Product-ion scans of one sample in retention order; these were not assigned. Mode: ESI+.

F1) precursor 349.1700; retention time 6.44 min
strong (>30%): 81.075 95.054 133.984 163.074 178.949 235.130 249.151 259.191 263.906 291.157 304.163
medium (5-30%): 89.974 152.898 193.085 204.984 224.969 230.856 248.100 249.086 249.102 249.166 249.175 261.145 264.131 267.128 309.186 314.218 331.186

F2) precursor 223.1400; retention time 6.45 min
strong (>30%): 97.967 97.974
medium (5-30%): 56.950 83.088 91.052 91.070 95.046 96.936 96.942 97.949 99.937 105.071 107.052 109.100 121.105 122.942 131.096 137.969 141.938 141.962 145.102 161.131 182.100 183.035 183.043 188.975
weak (<5%): 141.955

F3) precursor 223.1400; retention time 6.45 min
strong (>30%): 97.948 97.970 97.976
medium (5-30%): 91.049 95.078 95.088 96.935 96.945 96.980 98.014 99.937 100.929 106.045 111.045 112.975 117.077 121.102 122.960 135.088 137.962 137.970 140.986 141.973 160.961 162.097 208.100

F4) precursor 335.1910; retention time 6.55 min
strong (>30%): 124.091 253.109
medium (5-30%): 84.961 123.016 153.111 172.864 179.075 205.120 206.006 233.011 254.114 266.090 277.170 317.210

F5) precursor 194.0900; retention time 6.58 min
strong (>30%): 107.051 135.045
medium (5-30%): 68.015 69.072 81.031 97.041 103.030 107.057 107.081 108.055 112.052 115.046 123.034 135.083 138.100 143.031 149.116 152.030 152.083 154.067

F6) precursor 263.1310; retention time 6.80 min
strong (>30%): 207.032
medium (5-30%): 191.001 207.044 212.926
weak (<5%): 245.206

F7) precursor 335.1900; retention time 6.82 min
strong (>30%): 115.010 127.001 135.034 193.092 228.149 236.080 239.977 254.081 255.058 275.168 295.051 295.156 317.161 317.209 317.219
medium (5-30%): 135.077 167.035 188.977 204.889 241.794 253.112

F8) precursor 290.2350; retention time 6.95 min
strong (>30%): 242.249
medium (5-30%): 88.077 125.048 165.117 242.274 243.256 272.262 273.274
weak (<5%): 118.086

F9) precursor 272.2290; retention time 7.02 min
strong (>30%): 100.076 254.249
medium (5-30%): 86.063 118.085 119.093 230.139 254.262 255.249
weak (<5%): 172.932 212.231

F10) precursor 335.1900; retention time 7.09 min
strong (>30%): 277.180 317.207
medium (5-30%): 111.054 111.961 139.987 179.043 192.026 196.916 198.038 203.166 204.085 209.957 210.037 213.065 220.131 231.179 239.092 254.134 263.159 277.137 291.189 300.074 327.770 335.186

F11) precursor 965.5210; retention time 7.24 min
strong (>30%): 965.514
medium (5-30%): 719.116 803.936
weak (<5%): 428.904 503.043 538.748 679.804 694.939 761.149 768.735 871.044 889.359 912.238 963.373

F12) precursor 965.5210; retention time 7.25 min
strong (>30%): 965.510
medium (5-30%): 483.168 507.149 962.522
weak (<5%): 359.164 475.106 475.132 550.666 634.511 701.279 879.927 925.211

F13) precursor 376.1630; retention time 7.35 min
strong (>30%): 215.094
medium (5-30%): 165.056 216.094 216.106 233.155 237.124 253.109 258.817 263.073 264.076 295.127 305.980 335.192
weak (<5%): 149.104 168.067 216.865 229.119 266.091 277.103 291.849 293.193

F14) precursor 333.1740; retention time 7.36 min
strong (>30%): 146.073 251.002
medium (5-30%): 100.972 150.012 163.112 175.035 229.114 232.049 251.096 251.157 278.183 317.206

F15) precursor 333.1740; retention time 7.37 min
strong (>30%): 93.072 153.025 167.070 210.898 251.145 256.877

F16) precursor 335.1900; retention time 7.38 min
strong (>30%): 167.033 211.106 253.109 254.116 254.138 317.226 318.216
medium (5-30%): 80.947 173.055 180.077 190.182 235.103 235.137 247.129 249.116 249.146 249.170 249.874 253.056 266.991 277.171 277.193 278.182 298.947 317.207

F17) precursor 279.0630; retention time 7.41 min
strong (>30%): 201.046
medium (5-30%): 202.049

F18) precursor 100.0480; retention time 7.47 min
strong (>30%): 53.039 55.058 58.027 58.035 59.036 72.082 98.061 98.068

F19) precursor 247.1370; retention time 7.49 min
strong (>30%): 124.085
medium (5-30%): 66.037 83.060 105.064 117.065 118.928 122.096 124.991 125.092 159.075 160.042 165.019 182.910 192.075 203.112 207.037 232.110

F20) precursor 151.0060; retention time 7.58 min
strong (>30%): 69.999 124.969
medium (5-30%): 58.065 68.991 84.950 98.960 98.966 122.967 135.034
weak (<5%): 97.952

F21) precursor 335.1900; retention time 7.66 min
strong (>30%): 123.044 143.038 151.071 165.088 167.085 171.014 179.067 191.175 199.064 201.168 208.927 213.007 213.113 249.177 252.893 253.101 253.112 266.090 277.073 277.182 295.117 317.205

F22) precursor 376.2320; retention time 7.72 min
strong (>30%): 209.130 292.208 293.188 302.187 303.192
medium (5-30%): 167.062 221.146 252.096 266.099 274.188 275.172 276.166 290.116 293.174 293.205 313.244 335.160 337.075 355.078 358.253
weak (<5%): 83.020 90.931 207.062 209.102 214.092 218.118 218.130 219.109 226.808 259.115 261.120 276.844 294.196 334.849 336.163 336.269

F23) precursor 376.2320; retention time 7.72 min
strong (>30%): 209.130 293.189 302.185 302.199
medium (5-30%): 210.120 253.112 275.165 275.181 292.202 303.187
weak (<5%): 102.064 240.980 260.150 294.186

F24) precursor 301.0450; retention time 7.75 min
strong (>30%): 83.970 107.092 151.090 159.078 255.070 284.300
medium (5-30%): 95.011 106.084 117.065 159.086 174.985 178.881 181.116 212.181 219.113 219.939

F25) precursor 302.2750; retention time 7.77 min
strong (>30%): 88.075 88.082 106.084 106.091 284.288 284.299
medium (5-30%): 58.067 70.065 71.087 85.099 102.090 102.096 258.280 259.285 285.286 285.301 285.313
weak (<5%): 72.080 100.075 179.045 219.082

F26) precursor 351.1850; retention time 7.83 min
strong (>30%): 249.111
medium (5-30%): 107.010 121.063 122.039 149.053 149.066 150.065 150.107 163.073 165.063 177.093 181.055 191.069 193.088 207.112 214.930 221.107 223.099 224.100 233.157 249.148 249.837 250.113 263.119 263.137 263.169 269.119 277.138 277.148 277.164 277.186 278.190 291.157 292.193 305.173 311.164

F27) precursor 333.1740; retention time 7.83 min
strong (>30%): 97.109 202.922 275.165
medium (5-30%): 107.012 132.988 176.001 199.111 214.888 234.054 248.190 251.063 293.158 297.200

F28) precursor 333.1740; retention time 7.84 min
strong (>30%): 84.958 151.061 172.119 206.160 210.044 221.156 233.138 251.027 259.089 265.012 293.166 316.238

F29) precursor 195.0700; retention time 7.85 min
strong (>30%): 95.047 121.029
medium (5-30%): 72.945 77.035 77.040 92.973 93.033 95.053 96.053 122.041 135.980 149.073
weak (<5%): 72.936 83.046 113.962

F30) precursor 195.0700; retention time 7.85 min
strong (>30%): 95.051 121.029
medium (5-30%): 72.940 77.036 77.044 93.035 95.043 96.056 149.061
weak (<5%): 77.047 108.081

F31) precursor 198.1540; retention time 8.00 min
strong (>30%): 86.062
medium (5-30%): 81.043 86.056 91.063 116.976 184.978
weak (<5%): 116.982

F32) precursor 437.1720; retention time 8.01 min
strong (>30%): 140.947 158.997 181.040 239.131 245.902 285.140 312.125 407.189 410.122

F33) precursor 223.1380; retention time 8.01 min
strong (>30%): 96.939 97.969
medium (5-30%): 55.056 56.944 57.036 67.056 79.054 80.058 91.049 91.056 93.071 96.972 97.944 101.954 104.038 109.067 118.094 122.951 137.965 137.975 140.960 163.151 165.059 167.037 180.085 209.100

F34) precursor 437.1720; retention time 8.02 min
strong (>30%): 107.965 136.051 169.005 207.016 211.035 212.984 224.128 238.014 268.879 284.190 301.003 304.123 338.829 377.237 397.063 418.238 419.351

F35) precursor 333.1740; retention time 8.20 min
strong (>30%): 158.087 175.075 179.125 196.077 207.160 211.101 245.116 246.111 246.124 251.126 264.112 275.136 275.162 293.215 304.114 333.177
medium (5-30%): 233.132 292.152

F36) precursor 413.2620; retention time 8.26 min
strong (>30%): 117.006 149.016 150.072 151.001 225.149 237.032 250.070 257.115 286.846 289.136 290.924 317.075 317.220 328.028 332.851 373.991
medium (5-30%): 198.116 215.899 243.848 247.074 309.948 313.215 327.091 350.217 373.017 413.259

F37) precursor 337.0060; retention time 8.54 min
strong (>30%): 137.058 151.076 191.146 263.166 277.178 281.054 291.193
medium (5-30%): 80.021 107.047 149.095 154.013 163.077 177.125 178.101 178.134 179.112 191.099 192.149 193.094 207.141 209.019 209.088 221.122 221.157 235.170 237.119 247.166 249.153 251.134 251.152 263.154 276.206 278.177 319.237 319.303 319.315

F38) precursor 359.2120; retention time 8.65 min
strong (>30%): 169.038 296.201
medium (5-30%): 80.949 87.046 112.084 165.053 183.038 185.118 199.120 204.872 217.932 232.951 240.838 247.174 249.871 286.110 318.191 341.266

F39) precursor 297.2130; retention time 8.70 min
strong (>30%): 79.056 81.071 95.087 99.086 107.087 109.071 109.101 109.113 125.024 135.112 140.923 149.135 163.153 164.870 170.925 184.213 186.224 195.122 283.165
medium (5-30%): 79.063 123.115 153.120 201.032 280.183

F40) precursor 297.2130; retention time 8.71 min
strong (>30%): 81.037 81.066 85.104 91.056 93.072 95.091 109.104 119.059 131.090 133.050 140.919 145.102 151.111 158.194 173.022 186.921 211.058 214.933 219.113 234.128
medium (5-30%): 95.047 105.074 137.094 140.985 153.003 158.179 238.210

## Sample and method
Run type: blank
Project: CoverCrop RootExudates LCMS/MS DDA
Accession: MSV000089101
